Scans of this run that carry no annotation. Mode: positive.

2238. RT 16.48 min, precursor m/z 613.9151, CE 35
strong (>30%): 595.207 597.313 359.206 484.086 572.865
medium (5-30%): 596.008 400.381 282.975

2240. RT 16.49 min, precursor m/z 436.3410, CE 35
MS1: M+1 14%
strong (>30%): 391.019

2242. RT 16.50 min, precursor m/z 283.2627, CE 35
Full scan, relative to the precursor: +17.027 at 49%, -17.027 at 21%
strong (>30%): 265.238 247.231
medium (5-30%): 135.120 149.132 95.048 266.963 109.030 121.082 165.118 123.059 163.001 97.006 151.146 213.112 106.982 80.970
weak (<5%): 205.158 169.003 136.991 177.164 255.014 166.935 157.010 138.959 171.093 92.940 182.846

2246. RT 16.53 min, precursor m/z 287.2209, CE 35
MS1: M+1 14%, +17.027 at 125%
strong (>30%): 269.115 245.894 224.948 174.954 223.072 231.176 199.250
medium (5-30%): 187.014 270.755 149.089 188.918 243.080 163.078 244.102 269.939 133.075 251.117 110.910 271.861 117.052 245.262 99.067 211.221 213.966 259.206 185.100 160.911 215.091 229.011 201.040 123.115 249.080 151.127 171.045 252.070
weak (<5%): 177.020

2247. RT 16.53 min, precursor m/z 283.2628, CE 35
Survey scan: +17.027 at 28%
strong (>30%): 265.106 247.270
medium (5-30%): 94.957 149.064 109.064 267.110 163.106 241.201 123.091 135.033 120.916 165.011 97.004 151.144 212.941 137.167 177.163
weak (<5%): 169.039 242.017 93.038 199.061

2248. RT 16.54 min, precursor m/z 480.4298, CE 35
strong (>30%): 462.890 435.031 462.020 445.001 465.879 348.982 382.457 433.978 343.862 476.867 419.294

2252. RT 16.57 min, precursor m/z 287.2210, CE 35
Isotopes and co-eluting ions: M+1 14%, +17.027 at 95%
strong (>30%): 269.139 224.979 199.042 174.795
medium (5-30%): 259.090 222.998 173.222 187.065 245.068 227.011 245.927 271.268 272.027 124.964 110.962 189.104 163.051 161.075 179.034 241.198 130.842 241.985 165.094 120.941
weak (<5%): 246.926 264.081 144.837 147.087 157.139 248.855 122.963 108.990 168.891

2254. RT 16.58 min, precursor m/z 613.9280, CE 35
strong (>30%): 340.105 516.156 595.659 597.351 358.336

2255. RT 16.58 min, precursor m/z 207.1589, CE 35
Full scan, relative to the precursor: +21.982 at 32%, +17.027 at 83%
strong (>30%): 151.032 133.031 145.053
medium (5-30%): 88.880 189.091
weak (<5%): 190.929

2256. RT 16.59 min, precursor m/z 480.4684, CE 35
strong (>30%): 421.221 282.158 435.277 461.983 456.970 461.232
medium (5-30%): 454.784 444.850 438.950

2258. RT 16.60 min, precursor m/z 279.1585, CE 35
strong (>30%): 204.776
medium (5-30%): 148.930 261.160 237.935 166.958
weak (<5%): 251.063

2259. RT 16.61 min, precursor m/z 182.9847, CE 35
strong (>30%): 141.842
weak (<5%): 165.011

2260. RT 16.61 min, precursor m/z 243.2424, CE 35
strong (>30%): 198.197 225.053
medium (5-30%): 201.978 200.902 197.005 152.962 168.887 171.168 227.126 143.189
weak (<5%): 135.041 240.072 182.893 142.009 223.257 145.034 124.048 179.166

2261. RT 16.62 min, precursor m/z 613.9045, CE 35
strong (>30%): 484.879
medium (5-30%): 359.142 367.058 550.286 358.331 585.530

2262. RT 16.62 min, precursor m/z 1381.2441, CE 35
strong (>30%): 1301.250

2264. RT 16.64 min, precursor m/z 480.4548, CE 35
strong (>30%): 461.927 399.978
medium (5-30%): 437.706 458.260 192.106 420.766 383.042 391.163

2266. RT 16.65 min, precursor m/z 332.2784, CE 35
strong (>30%): 314.245 290.956 273.203
medium (5-30%): 252.955 268.898 285.874 287.260 304.376 289.756 315.031 201.946 300.998 308.938 316.266 173.095 261.072 223.006
weak (<5%): 254.173 164.182

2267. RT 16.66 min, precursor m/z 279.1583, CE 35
strong (>30%): 204.906
medium (5-30%): 149.022 238.047 261.118 167.024
weak (<5%): 232.853 223.010 243.165

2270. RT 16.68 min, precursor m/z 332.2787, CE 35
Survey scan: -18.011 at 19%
strong (>30%): 313.917 290.920
medium (5-30%): 273.069 290.174 255.978 140.917 286.100 315.058 269.143 253.756 227.144 317.891 292.111 254.950 223.285
weak (<5%): 199.033 308.917 316.810 225.094 258.007 272.039 252.784

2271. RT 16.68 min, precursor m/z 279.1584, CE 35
strong (>30%): 204.811 149.008
medium (5-30%): 260.958 166.791
weak (<5%): 243.163

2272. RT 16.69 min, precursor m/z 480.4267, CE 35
strong (>30%): 462.079
medium (5-30%): 438.789 401.141 439.687 463.528 367.891 462.831 444.716

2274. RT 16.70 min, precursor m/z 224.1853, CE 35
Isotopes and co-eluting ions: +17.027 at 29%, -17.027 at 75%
strong (>30%): 207.056 182.907 208.108
medium (5-30%): 205.921 178.026
weak (<5%): 210.040 200.876 204.161 177.189

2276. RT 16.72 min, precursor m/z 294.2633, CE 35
strong (>30%): 249.096
weak (<5%): 173.011

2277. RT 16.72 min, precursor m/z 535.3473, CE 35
strong (>30%): 519.258 281.099
medium (5-30%): 267.085 265.165

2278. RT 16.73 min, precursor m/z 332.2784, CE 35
strong (>30%): 313.830 290.976
medium (5-30%): 314.717 286.929 269.189 285.738 287.955 141.150 232.272 191.171 273.049 167.120 245.021 226.827
weak (<5%): 253.809 322.794 169.041 249.928 115.138 251.077 133.129 171.205 306.909

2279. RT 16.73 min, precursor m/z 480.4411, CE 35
strong (>30%): 462.981 438.843 443.764
medium (5-30%): 452.936 421.081 340.887 293.720

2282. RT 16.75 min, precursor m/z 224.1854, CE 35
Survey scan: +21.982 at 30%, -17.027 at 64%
strong (>30%): 207.056 182.859 208.034
medium (5-30%): 205.888 178.033
weak (<5%): 200.796

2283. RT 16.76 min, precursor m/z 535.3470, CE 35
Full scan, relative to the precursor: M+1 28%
strong (>30%): 519.307 281.075
medium (5-30%): 267.072
weak (<5%): 264.900

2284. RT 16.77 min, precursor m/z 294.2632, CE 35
strong (>30%): 249.027
medium (5-30%): 276.121

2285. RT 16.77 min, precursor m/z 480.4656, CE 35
strong (>30%): 433.939 439.276 461.976 408.250 465.326 421.199
medium (5-30%): 406.732 470.384

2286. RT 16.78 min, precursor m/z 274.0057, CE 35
strong (>30%): 256.149 163.155 203.053 232.972 177.207 230.120 189.133 201.031
medium (5-30%): 191.241 121.119 109.045 160.833 236.218 216.985 146.843 216.148 149.176 175.029 155.829 232.275 151.924 134.973 132.887 119.132 142.931 198.966 214.137 151.102 135.962 214.855 231.071 181.956

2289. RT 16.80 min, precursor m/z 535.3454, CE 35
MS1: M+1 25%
strong (>30%): 519.270 281.114
medium (5-30%): 267.124
weak (<5%): 298.765

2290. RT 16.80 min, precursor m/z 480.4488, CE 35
strong (>30%): 461.967
medium (5-30%): 439.095 456.085 285.966 346.961 463.261 477.329

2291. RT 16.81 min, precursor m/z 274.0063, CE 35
strong (>30%): 255.725 232.882 109.080 228.231 149.069 257.136
medium (5-30%): 176.066 201.185 144.904 212.088 162.977 119.045 238.990 163.812 243.991 245.985 159.094 178.937 155.146 175.021 173.958 246.932
weak (<5%): 200.244 216.990

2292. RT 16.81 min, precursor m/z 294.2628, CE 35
strong (>30%): 249.067
medium (5-30%): 275.945
weak (<5%): 253.015

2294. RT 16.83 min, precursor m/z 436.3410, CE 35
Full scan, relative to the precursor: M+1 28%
strong (>30%): 391.147
weak (<5%): 149.026

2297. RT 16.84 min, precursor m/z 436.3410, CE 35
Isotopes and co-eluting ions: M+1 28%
strong (>30%): 391.925
medium (5-30%): 418.967
weak (<5%): 280.029

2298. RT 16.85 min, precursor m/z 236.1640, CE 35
strong (>30%): 165.978
medium (5-30%): 151.024
weak (<5%): 180.132

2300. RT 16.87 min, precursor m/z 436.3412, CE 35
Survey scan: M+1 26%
strong (>30%): 391.099
medium (5-30%): 390.441
weak (<5%): 149.049

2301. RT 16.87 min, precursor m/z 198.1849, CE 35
strong (>30%): 96.946 83.020 121.040 106.984 68.930 81.015 94.914 92.923 111.026 113.895
medium (5-30%): 100.030 180.080 127.990 162.947 78.998 66.976 70.935 71.937 85.971 125.020 139.057 135.091 156.026 156.979 84.997 109.103 181.176 95.922 138.012
weak (<5%): 98.964 141.045 88.035 110.150 101.997 154.064 123.151

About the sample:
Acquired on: LTQ-FT (Thermo Fisher Scientific)
Sample: blank or medium control
Dataset: LC-MS analysis of parsley
